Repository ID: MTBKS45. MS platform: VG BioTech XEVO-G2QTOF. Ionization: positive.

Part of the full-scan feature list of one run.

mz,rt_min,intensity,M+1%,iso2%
335.061,5.06,2.9e2,-,-
154.991,5.07,3.5e2,-,-
736.309,5.07,3.5e2,-,-
169.981,5.07,3.1e2,-,-
171.992,5.08,3.1e2,-,-
225.147,5.10,2.8e2,-,-
110.520,5.10,2.7e2,-,-
619.255,5.10,2.7e2,-,-
112.018,5.10,6.3e2,-,-
573.271,5.11,6.3e2,41,-
620.273,5.11,5.3e2,-,-
287.140,5.11,3.7e2,-,-
647.122,5.11,3.0e2,-,-
158.004,5.13,3.8e2,-,-
156.966,5.13,2.9e2,-,-
128.951,5.14,3.5e2,-,-
113.963,5.14,3.3e2,-,-
141.961,5.14,2.8e2,-,-
335.060,5.14,2.8e2,-,-
335.064,5.14,2.9e2,-,-
171.152,5.14,2.8e2,-,-
112.021,5.15,5.0e2,-,-
325.108,5.15,6.6e2,-,-
154.989,5.16,2.8e2,-,-
171.149,5.17,5.2e2,-,-
355.118,5.17,3.4e2,-,-
184.984,5.17,2.8e2,-,-
158.003,5.18,3.8e2,-,-
184.987,5.18,3.7e2,-,-
369.118,5.18,3.4e2,-,-
369.125,5.19,3.1e2,-,-
191.144,5.20,3.3e2,-,-
141.958,5.20,4.9e2,-,-
191.149,5.20,3.1e2,-,-
112.018,5.21,5.7e2,-,-
175.150,5.21,3.2e2,-,-
169.978,5.22,3.1e2,-,-
182.985,5.22,5.0e2,-,-
175.152,5.22,3.2e2,-,-
647.123,5.23,2.9e2,-,-
171.995,5.24,3.4e2,-,-
159.969,5.24,2.7e2,-,-
575.181,5.25,3.4e2,-,-
342.262,5.26,3.3e2,-,-
169.978,5.26,3.4e2,-,-
171.150,5.27,2.7e2,-,-
160.075,5.27,2.8e2,-,-
543.205,5.28,5.6e2,-,-
158.003,5.29,3.7e2,-,-
195.992,5.29,2.9e2,-,-
154.991,5.29,3.8e2,-,-
575.174,5.30,5.4e2,-,-
182.986,5.30,4.1e2,-,-
543.213,5.30,3.9e2,-,-
398.167,5.31,4.2e2,-,-
158.004,5.32,4.5e2,-,-
398.175,5.32,3.4e2,-,-
171.151,5.32,2.8e2,-,-
202.129,5.32,2.9e2,-,-
207.065,5.32,5.9e2,-,-
169.975,5.32,2.9e2,-,-
199.989,5.33,4.4e2,-,-
543.203,5.33,2.8e2,-,-
543.209,5.34,3.7e2,-,-
182.987,5.34,3.3e2,-,-
154.990,5.35,3.1e2,-,-
154.995,5.36,2.8e2,-,-
141.956,5.37,2.8e2,-,-
158.006,5.37,3.8e2,-,-
191.146,5.37,3.6e2,-,-
184.987,5.37,3.0e2,-,-
171.995,5.38,3.2e2,-,-
182.985,5.38,5.1e2,-,-
169.979,5.38,3.4e2,-,-
111.523,5.38,2.9e2,-,-
575.179,5.38,4.7e2,-,-
141.959,5.39,4.2e2,-,-
158.001,5.39,3.0e2,-,-
154.991,5.40,3.4e2,-,-
184.985,5.41,2.7e2,-,-
503.318,5.41,3.1e2,-,-
128.953,5.42,3.0e2,-,-
323.259,5.42,3.8e2,-,-
182.987,5.42,4.7e2,-,-
209.155,5.42,4.3e2,-,-
141.960,5.43,3.8e2,-,-
171.991,5.43,3.1e2,-,-
154.991,5.44,4.0e2,-,-
161.099,5.44,6.0e2,-,-
597.120,5.45,2.7e2,-,-
379.083,5.45,2.7e2,-,-
207.104,5.45,4.1e2,-,-
189.089,5.45,3.2e2,-,-
171.993,5.46,3.9e2,-,-
158.006,5.46,3.4e2,16,-
335.060,5.46,2.9e2,-,-
163.113,5.46,5.1e2,-,-
163.110,5.47,3.4e2,-,-
581.179,5.47,3.4e2,-,-
596.116,5.47,4.3e2,-,-
